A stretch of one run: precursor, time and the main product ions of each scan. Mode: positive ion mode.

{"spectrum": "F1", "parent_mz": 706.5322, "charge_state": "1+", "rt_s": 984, "peaks": [[184.0130, 100], [185.0099, 28], [186.0150, 11]]}

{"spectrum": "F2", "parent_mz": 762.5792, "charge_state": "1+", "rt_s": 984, "peaks": [[116.0254, 6], [165.8378, 6], [184.0746, 100], [261.8211, 5], [302.1480, 6], [365.8130, 5], [430.7384, 7], [431.1822, 6], [489.7464, 6], [520.5756, 6], [603.5412, 10], [647.8354, 9], [649.8004, 5], [706.0131, 6], [737.5509, 6]]}

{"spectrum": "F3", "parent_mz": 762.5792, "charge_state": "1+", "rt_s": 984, "peaks": [[184.0595, 43], [337.3107, 5], [436.2689, 5], [450.3657, 7], [452.3643, 8], [476.3585, 13], [504.5546, 5], [522.4079, 16], [550.4553, 8], [563.6573, 15], [575.6829, 10], [576.8662, 15], [577.6002, 95], [578.3693, 16], [621.5209, 100], [702.4272, 7], [703.6498, 14], [704.5875, 71], [719.6296, 14], [726.6960, 10], [744.7094, 20], [745.6531, 7]]}

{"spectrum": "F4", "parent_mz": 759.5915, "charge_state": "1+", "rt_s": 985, "peaks": [[184.0908, 15], [281.0215, 30], [355.0204, 35], [433.1868, 36], [447.3799, 33], [461.4304, 15], [520.7462, 14], [572.7256, 27], [574.5593, 37], [581.3650, 21], [592.5396, 18], [610.6508, 18], [618.6257, 37], [672.2243, 32], [687.5862, 17], [698.6746, 17], [700.3563, 100], [701.6166, 79], [704.7307, 28], [723.9739, 19], [740.7416, 21], [741.5702, 41]]}

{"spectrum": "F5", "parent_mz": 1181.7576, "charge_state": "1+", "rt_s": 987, "peaks": [[337.9868, 47], [546.5384, 29], [643.9686, 56], [666.0123, 53], [726.7372, 94], [728.0070, 53], [826.2489, 29], [871.7548, 100], [876.5630, 76], [925.9753, 28], [951.5664, 31], [1048.9369, 37], [1082.0189, 30], [1092.0848, 37], [1099.7515, 96], [1105.0625, 29], [1121.6127, 54], [1123.4205, 75], [1124.0869, 71], [1130.1902, 28], [1154.1295, 30], [1155.1873, 38]]}

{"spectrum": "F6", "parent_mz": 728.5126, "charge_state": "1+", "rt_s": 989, "peaks": [[184.0070, 5], [543.5096, 3], [544.5016, 7], [545.4689, 15], [667.5436, 4], [668.5128, 36], [669.4641, 100]]}

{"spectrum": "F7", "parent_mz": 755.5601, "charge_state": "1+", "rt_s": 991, "peaks": [[184.0744, 100], [185.0779, 14], [222.0144, 7], [225.2235, 3], [323.9950, 2], [570.5499, 37], [755.5705, 3]]}

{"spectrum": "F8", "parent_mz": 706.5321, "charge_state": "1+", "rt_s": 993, "peaks": [[184.0743, 100], [185.0779, 26], [186.0787, 12]]}

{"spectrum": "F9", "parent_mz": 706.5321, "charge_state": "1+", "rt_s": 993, "peaks": [[184.0351, 100], [185.0062, 33], [186.0250, 14]]}

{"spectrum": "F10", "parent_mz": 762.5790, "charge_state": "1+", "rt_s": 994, "peaks": [[184.1168, 12], [550.4561, 4], [563.3500, 3], [576.6392, 2], [577.5439, 21], [579.5870, 4], [621.5215, 100], [702.6145, 5], [703.6095, 17], [704.6317, 9], [732.7137, 5], [744.7081, 5]]}

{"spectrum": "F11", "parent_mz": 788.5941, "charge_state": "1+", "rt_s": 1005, "peaks": [[184.0576, 14], [184.9919, 6], [476.3641, 3], [577.4711, 5], [589.5441, 4], [601.5909, 4], [602.7456, 4], [603.6036, 32], [630.2397, 3], [647.6709, 23], [648.4729, 4], [701.3792, 4], [727.4102, 2], [728.6287, 4], [729.5555, 12], [730.5490, 100], [731.3676, 3], [745.5114, 5], [752.6571, 2], [753.6700, 4], [770.6885, 12], [771.4788, 10]]}

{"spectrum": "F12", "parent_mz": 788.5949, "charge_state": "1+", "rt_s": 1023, "peaks": [[184.0428, 7], [322.1990, 2], [367.2467, 7], [476.5052, 3], [504.3875, 4], [509.4191, 2], [524.2477, 2], [601.4653, 4], [603.5085, 75], [610.6142, 5], [647.5806, 24], [648.2401, 3], [729.7203, 10], [730.6170, 100], [733.4976, 3], [744.6263, 4], [759.2770, 4], [769.8567, 5], [770.5921, 6], [779.7054, 3]]}

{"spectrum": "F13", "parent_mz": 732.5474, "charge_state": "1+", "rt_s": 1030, "peaks": [[184.0304, 100], [185.0591, 27], [186.0635, 11], [482.3982, 2]]}

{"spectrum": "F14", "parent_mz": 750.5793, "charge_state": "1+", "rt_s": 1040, "peaks": [[166.0948, 3], [184.0206, 32], [185.0634, 8], [257.2554, 4], [316.2214, 3], [352.2305, 3], [359.2662, 13], [392.3538, 24], [437.2661, 3], [498.3827, 4], [551.4981, 4], [565.5787, 26], [577.5551, 6], [607.6786, 5], [609.5259, 80], [638.7291, 5], [648.3170, 4], [663.6507, 5], [665.4868, 4], [691.4104, 27], [692.5920, 100], [732.6229, 16]]}

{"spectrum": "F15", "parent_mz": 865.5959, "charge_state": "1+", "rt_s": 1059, "peaks": [[368.4171, 4], [369.1908, 3], [412.2452, 4], [545.3941, 3], [565.2149, 4], [579.3787, 4], [583.4688, 6], [609.5515, 4], [645.4741, 4], [669.8559, 4], [679.8018, 15], [680.6775, 100], [711.6663, 5], [723.0132, 5], [740.5154, 5], [753.7594, 10], [773.9536, 4], [779.6343, 4], [781.0273, 3], [806.6051, 6], [822.7442, 7], [847.8016, 22]]}

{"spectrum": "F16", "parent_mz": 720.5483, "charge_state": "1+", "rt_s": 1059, "peaks": [[184.0743, 100], [185.0779, 23], [186.0787, 9], [720.5453, 14]]}

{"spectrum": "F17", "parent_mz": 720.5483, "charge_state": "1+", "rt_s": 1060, "peaks": [[184.0707, 100], [185.0561, 24], [186.1454, 8], [596.5608, 4], [702.6376, 7]]}

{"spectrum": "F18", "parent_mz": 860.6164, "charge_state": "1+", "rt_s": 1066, "peaks": [[95.0864, 2], [110.0217, 4], [120.9668, 17], [146.9826, 3], [184.0740, 3], [207.9993, 100], [264.2702, 4], [283.0208, 6], [489.2415, 2], [595.4742, 3], [603.5432, 2], [652.5487, 3], [653.5528, 16], [674.5251, 4], [675.5353, 18], [677.5552, 4], [719.4666, 2], [801.5471, 4]]}

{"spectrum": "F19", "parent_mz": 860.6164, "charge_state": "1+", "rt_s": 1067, "peaks": [[207.9667, 38], [258.1383, 9], [283.0494, 9], [518.5812, 12], [536.5766, 13], [577.6617, 6], [603.5977, 24], [652.6194, 8], [653.6533, 43], [673.7234, 5], [674.6542, 34], [675.6295, 100], [761.7838, 6], [762.7084, 16], [771.8595, 5], [772.6732, 20], [773.6335, 68], [778.5478, 39], [801.6944, 35], [802.6655, 4], [842.7672, 4], [843.8152, 6]]}

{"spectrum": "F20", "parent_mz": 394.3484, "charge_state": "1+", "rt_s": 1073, "peaks": [[134.1197, 5], [302.3775, 3], [322.2442, 48], [323.2820, 100], [358.4070, 2], [375.8354, 6]]}

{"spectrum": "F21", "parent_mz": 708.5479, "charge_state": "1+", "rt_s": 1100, "peaks": [[184.0744, 100], [185.0780, 27], [186.0787, 12]]}

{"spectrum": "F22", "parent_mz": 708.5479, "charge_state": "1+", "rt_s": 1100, "peaks": [[184.0222, 100], [185.0199, 28], [186.0200, 11]]}

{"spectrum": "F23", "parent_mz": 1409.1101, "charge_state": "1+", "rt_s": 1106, "peaks": [[685.6083, 2], [703.5417, 66], [704.6454, 3], [706.4851, 88], [707.1002, 2], [717.5051, 3], [720.5335, 8], [886.7562, 3], [887.7701, 3], [889.0088, 24], [889.6497, 100]]}

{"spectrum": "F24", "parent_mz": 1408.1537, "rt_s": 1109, "peaks": [[686.6633, 3], [703.5645, 77], [704.5749, 100], [705.5774, 53], [718.5736, 10], [808.7194, 2], [886.6166, 28], [887.7261, 72], [888.6765, 43]]}

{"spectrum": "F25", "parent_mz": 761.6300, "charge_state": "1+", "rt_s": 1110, "peaks": [[100.0053, 5], [165.9427, 7], [184.0742, 100], [185.0769, 12], [198.8872, 5], [201.9765, 6], [217.1999, 5], [308.2927, 11], [323.9897, 6], [329.1683, 5], [399.9208, 5], [426.5037, 6], [435.9019, 6], [440.0247, 6], [446.1672, 6], [511.2157, 6], [705.5107, 8]]}

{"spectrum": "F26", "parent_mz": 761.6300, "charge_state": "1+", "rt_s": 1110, "peaks": [[184.0875, 84], [281.9788, 9], [422.3256, 7], [463.0322, 39], [516.5031, 22], [523.1783, 17], [562.9177, 7], [576.6574, 54], [577.4976, 12], [578.5405, 27], [610.2304, 7], [619.2626, 11], [620.5226, 100], [621.5778, 18], [635.5338, 10], [662.3557, 9], [701.5375, 9], [703.6403, 14], [719.6583, 24], [732.6940, 8], [733.7444, 27], [743.6536, 32]]}

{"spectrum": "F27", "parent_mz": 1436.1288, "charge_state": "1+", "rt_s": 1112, "peaks": [[686.7355, 2], [703.5664, 55], [704.6042, 47], [717.6929, 3], [718.6785, 3], [732.5739, 82], [733.6604, 70], [746.6501, 10], [747.7231, 8], [886.6067, 2], [887.7526, 2], [914.3258, 3], [915.6660, 95], [916.6700, 100]]}

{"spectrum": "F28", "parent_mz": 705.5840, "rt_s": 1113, "peaks": [[125.0004, 2], [184.0741, 100], [184.0981, 2], [185.0777, 28], [186.0787, 11]]}

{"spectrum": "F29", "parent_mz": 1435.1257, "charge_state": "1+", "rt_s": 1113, "peaks": [[703.5935, 63], [717.6589, 4], [732.5796, 91], [746.5787, 10], [914.9995, 18], [915.6919, 100], [1376.0693, 2]]}

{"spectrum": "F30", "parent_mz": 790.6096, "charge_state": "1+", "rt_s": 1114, "peaks": [[184.0318, 85], [262.2772, 10], [524.3782, 10], [591.5743, 6], [603.7381, 5], [604.6406, 8], [605.5703, 63], [609.5473, 3], [610.6310, 23], [612.7593, 3], [628.6063, 12], [649.5351, 94], [730.6144, 5], [731.4871, 8], [732.5721, 100], [747.4935, 3]]}

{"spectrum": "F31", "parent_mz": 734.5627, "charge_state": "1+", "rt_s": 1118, "peaks": [[184.0812, 100], [185.0605, 31], [186.0418, 11]]}

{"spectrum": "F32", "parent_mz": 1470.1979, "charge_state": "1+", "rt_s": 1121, "peaks": [[720.7656, 3], [732.5804, 86], [733.6139, 2], [734.5983, 2], [738.6215, 68], [746.5868, 9], [752.7422, 2], [915.5801, 100], [916.6429, 3]]}

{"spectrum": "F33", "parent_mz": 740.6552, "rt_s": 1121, "peaks": [[184.0487, 100], [185.0423, 29], [186.0392, 12], [599.5317, 6], [681.6944, 2], [721.8182, 5], [722.7271, 15]]}

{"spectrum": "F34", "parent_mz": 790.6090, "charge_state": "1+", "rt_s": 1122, "peaks": [[184.0827, 65], [506.5911, 3], [524.5538, 11], [604.8906, 3], [605.7526, 13], [617.7762, 4], [649.6376, 24], [731.4532, 2], [732.6274, 100], [733.2716, 2]]}

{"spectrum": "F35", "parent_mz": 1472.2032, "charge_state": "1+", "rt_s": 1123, "peaks": [[720.7198, 3], [721.6938, 3], [732.6654, 60], [733.6492, 75], [734.6515, 47], [738.6929, 44], [739.7558, 73], [740.7114, 35], [746.6444, 6], [747.7227, 7], [748.7449, 4], [754.7769, 4], [857.5732, 3], [914.9155, 10], [915.8644, 63], [916.8409, 100], [917.7288, 64], [1413.4352, 4]]}

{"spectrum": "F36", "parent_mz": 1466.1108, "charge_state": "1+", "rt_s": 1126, "peaks": [[731.9714, 4], [732.7242, 63], [733.6915, 100], [734.6854, 59], [746.6737, 9], [747.7034, 13], [748.8043, 7], [915.9022, 3], [916.7627, 5], [917.8110, 4], [1406.6271, 3], [1407.2946, 4]]}

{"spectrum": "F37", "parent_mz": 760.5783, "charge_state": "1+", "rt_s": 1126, "peaks": [[146.9824, 3], [184.0741, 100], [185.0777, 21], [186.0785, 7], [577.5655, 19], [701.5582, 6]]}

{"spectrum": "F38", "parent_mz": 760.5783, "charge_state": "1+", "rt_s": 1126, "peaks": [[184.1071, 66], [185.0914, 15], [186.1085, 4], [577.6653, 3], [700.7762, 7], [701.6803, 100]]}

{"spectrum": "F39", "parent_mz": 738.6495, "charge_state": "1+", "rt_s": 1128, "peaks": [[184.0697, 100], [185.0790, 17], [721.6743, 15]]}

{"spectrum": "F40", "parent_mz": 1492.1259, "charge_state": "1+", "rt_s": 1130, "peaks": [[732.5927, 57], [733.6089, 92], [734.5704, 50], [746.6056, 11], [747.6644, 11], [748.6438, 8], [758.5556, 58], [759.5970, 100], [760.6312, 51], [772.5906, 5], [773.6694, 14], [774.6517, 11], [915.8899, 4], [916.6450, 6], [917.6873, 5], [941.7449, 3], [942.7354, 10], [943.7263, 4], [1432.1057, 3], [1433.1316, 9]]}

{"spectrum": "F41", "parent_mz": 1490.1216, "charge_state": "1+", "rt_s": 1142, "peaks": [[732.5336, 100], [746.5492, 14], [757.9641, 10], [758.5927, 98], [772.6864, 15], [915.5629, 6], [941.6788, 6], [1431.1578, 6]]}

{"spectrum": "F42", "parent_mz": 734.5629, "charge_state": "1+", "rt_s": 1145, "peaks": [[183.9970, 100], [185.0332, 29], [186.0586, 11]]}

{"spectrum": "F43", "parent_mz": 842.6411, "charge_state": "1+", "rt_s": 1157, "peaks": [[184.1057, 7], [560.2960, 2], [655.6718, 2], [657.5771, 19], [701.7138, 7], [741.6619, 3], [760.6531, 15], [782.6531, 4], [783.8569, 14], [784.6278, 100], [785.2283, 4]]}

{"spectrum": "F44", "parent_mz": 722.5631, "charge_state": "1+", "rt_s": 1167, "peaks": [[184.0743, 100], [185.0779, 25], [186.0786, 11], [722.5595, 8]]}

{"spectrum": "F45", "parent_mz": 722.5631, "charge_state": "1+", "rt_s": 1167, "peaks": [[184.0210, 100], [185.0067, 31], [186.0377, 12], [598.5714, 16], [705.5886, 5]]}

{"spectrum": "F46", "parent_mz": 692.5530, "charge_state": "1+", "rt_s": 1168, "peaks": [[184.0744, 100], [185.0780, 25], [186.0788, 11], [692.5565, 11]]}

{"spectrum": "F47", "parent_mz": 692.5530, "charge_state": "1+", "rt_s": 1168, "peaks": [[184.0476, 100], [185.0419, 30], [186.0710, 14], [451.3298, 4], [452.3021, 4]]}

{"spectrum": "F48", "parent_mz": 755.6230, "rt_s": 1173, "peaks": [[184.0659, 100], [185.0731, 24], [186.0757, 8], [572.5452, 3], [695.5547, 6], [696.5697, 16]]}

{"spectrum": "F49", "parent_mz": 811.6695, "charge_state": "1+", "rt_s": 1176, "peaks": [[184.1225, 26], [185.1827, 7], [186.1360, 3], [208.0948, 6], [529.4963, 2], [626.6953, 2], [627.6874, 4], [714.8128, 11], [724.6334, 3], [725.6765, 4], [752.0560, 3], [753.6677, 100], [754.4064, 3], [768.8145, 3], [769.7913, 2], [793.6771, 3], [794.5480, 2], [811.6581, 23]]}

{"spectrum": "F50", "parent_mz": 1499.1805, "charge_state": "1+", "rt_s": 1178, "peaks": [[746.6044, 100], [747.6935, 5], [752.8558, 12], [753.6688, 93], [760.6236, 14], [767.6993, 13], [929.6329, 5], [936.7585, 5], [1439.6643, 2], [1440.2917, 4]]}

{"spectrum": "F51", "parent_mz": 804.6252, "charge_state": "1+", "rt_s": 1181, "peaks": [[184.1267, 3], [605.6646, 66], [619.7882, 71], [663.6543, 39], [746.5739, 100], [747.3873, 3], [761.5791, 5]]}

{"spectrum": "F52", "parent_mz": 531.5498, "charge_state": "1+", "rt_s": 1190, "peaks": [[105.0010, 6], [184.0657, 2], [259.3146, 11], [271.2900, 2], [271.3138, 100], [289.3247, 16]]}

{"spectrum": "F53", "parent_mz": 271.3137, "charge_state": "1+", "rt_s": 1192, "peaks": [[95.9761, 86], [109.0859, 35], [121.0241, 100], [135.1588, 31], [254.1531, 16]]}

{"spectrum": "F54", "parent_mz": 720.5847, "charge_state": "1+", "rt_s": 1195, "peaks": [[184.0743, 100], [185.0779, 26], [186.0788, 11]]}

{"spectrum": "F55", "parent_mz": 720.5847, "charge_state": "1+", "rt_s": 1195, "peaks": [[184.0802, 100], [185.0661, 30], [186.0499, 11], [677.5652, 7]]}

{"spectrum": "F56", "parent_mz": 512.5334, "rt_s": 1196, "peaks": [[242.2450, 9], [253.3016, 2], [258.2800, 5], [269.3242, 7], [270.3229, 100], [271.3254, 67], [288.3296, 16], [289.3408, 28], [482.5773, 10], [493.8193, 8], [494.5726, 52], [495.5720, 54]]}

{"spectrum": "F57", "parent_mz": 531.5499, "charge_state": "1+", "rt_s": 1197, "peaks": [[159.1940, 3], [179.0365, 3], [208.7897, 4], [259.3132, 11], [265.1579, 3], [271.3136, 100], [289.3242, 21], [324.0048, 3], [331.2292, 3], [357.8995, 3], [366.3770, 3], [390.6552, 3], [414.6904, 3], [420.3048, 3], [420.4340, 3], [422.0329, 3], [431.9909, 4], [448.1209, 4]]}

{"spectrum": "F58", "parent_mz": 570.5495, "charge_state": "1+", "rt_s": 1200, "peaks": [[121.0816, 5], [123.0707, 4], [135.0945, 10], [137.1200, 5], [149.1422, 7], [151.1546, 4], [153.1152, 4], [163.0766, 4], [177.2004, 2], [207.2201, 5], [225.1759, 44], [253.2993, 2], [272.3077, 100], [328.3849, 12], [496.5911, 10], [514.5363, 3]]}

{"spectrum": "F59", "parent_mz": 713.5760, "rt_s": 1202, "peaks": [[109.9164, 2], [141.8525, 2], [184.0718, 4], [184.9588, 2], [258.9074, 2], [324.0050, 3], [384.9727, 3], [570.5499, 12], [571.5540, 15], [572.5567, 100], [627.7371, 2], [656.3124, 3], [662.5211, 2], [677.0795, 3]]}

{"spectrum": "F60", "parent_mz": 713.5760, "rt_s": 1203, "peaks": [[570.6544, 11], [571.6829, 14], [572.6652, 100]]}

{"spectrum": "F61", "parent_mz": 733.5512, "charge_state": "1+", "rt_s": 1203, "peaks": [[120.9667, 56], [145.9985, 5], [164.0091, 100], [184.0742, 19], [185.0779, 3], [225.2224, 3], [272.2978, 4], [401.2080, 4], [419.2180, 3], [448.2833, 8], [570.5501, 84], [592.5321, 76], [610.5411, 3], [690.5097, 18], [733.5522, 5]]}

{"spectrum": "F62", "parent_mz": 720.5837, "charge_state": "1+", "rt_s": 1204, "peaks": [[184.0743, 100], [185.0779, 27], [186.0788, 12]]}

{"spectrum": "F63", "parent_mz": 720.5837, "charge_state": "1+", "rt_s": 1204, "peaks": [[184.0492, 100], [185.0372, 33], [186.0338, 13]]}

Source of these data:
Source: Homo sapiens
Instrument: LTQ Orbitrap Velos
Preparation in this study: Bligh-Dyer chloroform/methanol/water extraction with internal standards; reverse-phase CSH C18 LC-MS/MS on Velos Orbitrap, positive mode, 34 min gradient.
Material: cells
Time: 48 h
Strain: HEK293T
Treatment: viral protein NSP7 plasmid
Study: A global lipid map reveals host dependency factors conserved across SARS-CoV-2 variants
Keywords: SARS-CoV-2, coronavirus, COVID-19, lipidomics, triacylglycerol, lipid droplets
